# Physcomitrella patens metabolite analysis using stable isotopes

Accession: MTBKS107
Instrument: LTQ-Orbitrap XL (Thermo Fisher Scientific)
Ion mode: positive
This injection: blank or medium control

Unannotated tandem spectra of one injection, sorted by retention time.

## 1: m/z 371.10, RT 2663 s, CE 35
355.08;100

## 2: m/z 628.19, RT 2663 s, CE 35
371.08;100 / 355.15;47 / 592.74;45 / 445.10;34
223.08;26 / 207.14;21 / 610.23;18 / 609.47;14
591.74;10 / 267.13;9 / 608.75;7 / 444.46;6
388.73;6 / 428.99;6 / 582.49;5 / 370.36;5
239.80;5 / 296.76;4

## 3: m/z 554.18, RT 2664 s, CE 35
371.89;100 / 537.26;85 / 519.90;57 / 371.05;53
491.43;46 / 536.45;42 / 509.27;23 / 518.78;22
367.04;22 / 455.46;20 / 473.17;15 / 314.79;14
354.76;14 / 523.22;13 / 534.87;11 / 280.16;10
493.24;10 / 524.09;10

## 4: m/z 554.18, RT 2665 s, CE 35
370.91;100 / 536.23;21 / 518.83;16 / 535.30;7
355.12;3

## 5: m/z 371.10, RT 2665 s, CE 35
355.10;100

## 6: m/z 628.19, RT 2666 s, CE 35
371.05;100 / 592.65;53 / 223.11;50 / 355.13;47
609.75;34 / 444.99;31 / 207.09;16 / 429.10;8
267.14;8 / 240.62;7 / 388.80;7 / 611.56;6
191.16;6 / 610.77;6 / 582.14;4 / 572.00;4
591.44;4 / 281.17;4

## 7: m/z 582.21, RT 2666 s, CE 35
370.92;100 / 355.14;14 / 518.90;9 / 223.14;5
281.16;4

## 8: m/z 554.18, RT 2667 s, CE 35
371.01;100 / 518.75;14 / 535.72;13 / 536.54;11

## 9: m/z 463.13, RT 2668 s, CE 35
444.86;100 / 193.15;45 / 194.12;44 / 208.11;41
209.11;36 / 207.07;32 / 195.01;28 / 191.26;14
226.08;10 / 370.96;9 / 399.16;9 / 427.17;8
224.99;8 / 192.42;8 / 210.24;7 / 421.97;7
417.18;6 / 308.34;6

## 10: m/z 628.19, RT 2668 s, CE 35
371.08;100 / 444.85;57 / 592.63;47 / 355.20;41
223.11;41 / 207.08;18 / 370.33;14 / 610.37;12
609.49;12 / 191.01;8 / 267.02;8 / 240.64;7
611.40;7 / 591.51;6 / 572.21;5 / 297.01;4
341.13;4 / 574.07;4

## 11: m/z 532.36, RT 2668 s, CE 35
487.31;100 / 431.16;57 / 486.69;13 / 375.40;5

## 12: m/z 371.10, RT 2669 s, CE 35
355.11;100

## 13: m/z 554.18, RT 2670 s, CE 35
370.98;100 / 535.81;14 / 518.79;14 / 536.45;10

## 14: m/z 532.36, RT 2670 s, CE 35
487.17;100 / 431.24;48 / 375.29;5

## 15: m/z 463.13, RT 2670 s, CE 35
444.65;100 / 193.06;71 / 208.04;71 / 207.13;64
194.02;60 / 209.09;52 / 195.00;36 / 445.34;34
370.92;25 / 192.13;19 / 210.10;16 / 211.02;15
448.11;14 / 399.01;13 / 191.18;12 / 416.99;12
422.16;12 / 225.07;11

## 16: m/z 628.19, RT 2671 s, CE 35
370.95;100 / 355.15;46 / 445.09;41 / 592.76;35
223.18;27 / 610.20;20 / 207.19;17 / 591.96;9
609.20;7 / 582.01;7 / 444.48;6 / 267.01;6
576.40;5 / 296.85;5 / 191.16;4 / 392.88;4
564.37;4 / 240.55;3

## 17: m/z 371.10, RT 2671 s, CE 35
355.05;100

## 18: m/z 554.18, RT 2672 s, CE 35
371.00;100 / 536.56;12 / 518.85;12 / 535.78;8
535.08;7

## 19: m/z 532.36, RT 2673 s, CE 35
487.13;100 / 431.11;42 / 375.20;5

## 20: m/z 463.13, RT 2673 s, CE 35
445.02;100 / 208.16;61 / 194.10;53 / 193.12;46
195.15;43 / 209.13;38 / 207.14;36 / 444.31;27
191.99;19 / 421.93;15 / 210.04;15 / 191.05;13
371.20;12 / 400.21;11 / 399.28;10 / 297.12;9
226.12;8 / 428.98;8

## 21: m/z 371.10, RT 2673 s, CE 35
355.05;100

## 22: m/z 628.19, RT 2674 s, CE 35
370.99;100 / 444.89;38 / 355.06;37 / 592.63;28
223.08;28 / 610.28;16 / 207.09;15 / 609.41;14
592.00;13 / 267.13;9 / 429.00;6 / 582.18;6
388.72;5 / 239.87;5 / 191.10;4 / 564.39;4
565.32;4 / 587.12;4

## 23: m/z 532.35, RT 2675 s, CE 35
487.11;100 / 431.17;50 / 488.15;25 / 432.13;12
375.25;7

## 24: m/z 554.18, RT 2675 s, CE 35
370.84;100 / 536.31;60 / 535.38;50 / 518.86;46
355.09;17 / 491.16;11 / 509.41;8 / 545.06;6
508.39;6 / 335.28;5 / 379.25;5 / 525.57;4

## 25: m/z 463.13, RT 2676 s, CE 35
445.09;100 / 193.07;91 / 194.09;82 / 207.05;74
195.09;72 / 208.12;69 / 209.14;64 / 444.48;47
399.00;30 / 209.97;29 / 370.93;24 / 211.04;17
381.14;16 / 421.75;15 / 191.12;14 / 447.93;14
192.05;12 / 400.05;10

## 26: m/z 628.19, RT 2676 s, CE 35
370.95;100 / 223.18;54 / 355.09;47 / 592.77;44
444.94;40 / 609.77;23 / 207.21;22 / 267.02;17
611.17;9 / 572.05;9 / 581.87;8 / 591.98;8
608.77;6 / 191.09;6 / 564.20;5 / 388.26;5
392.81;4 / 428.62;4

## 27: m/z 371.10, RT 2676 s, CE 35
355.05;100

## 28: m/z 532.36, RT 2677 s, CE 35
487.22;100 / 431.13;45 / 488.18;26 / 432.19;13
375.22;6

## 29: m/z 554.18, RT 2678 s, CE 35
371.02;100 / 518.82;46 / 536.37;45 / 535.74;39
490.96;12 / 537.12;7 / 355.24;7 / 509.44;7
463.10;5 / 534.24;5 / 508.23;5 / 335.42;4
534.95;4 / 512.53;4 / 313.27;3 / 491.99;3
398.24;3 / 416.98;3

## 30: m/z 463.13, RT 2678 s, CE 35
444.91;100 / 208.05;66 / 194.02;51 / 207.13;49
193.12;44 / 209.03;38 / 195.07;20 / 192.21;15
191.09;12 / 297.01;12 / 370.88;11 / 211.01;11
398.99;9 / 400.04;8 / 225.13;7 / 210.12;6
446.14;6 / 448.21;6
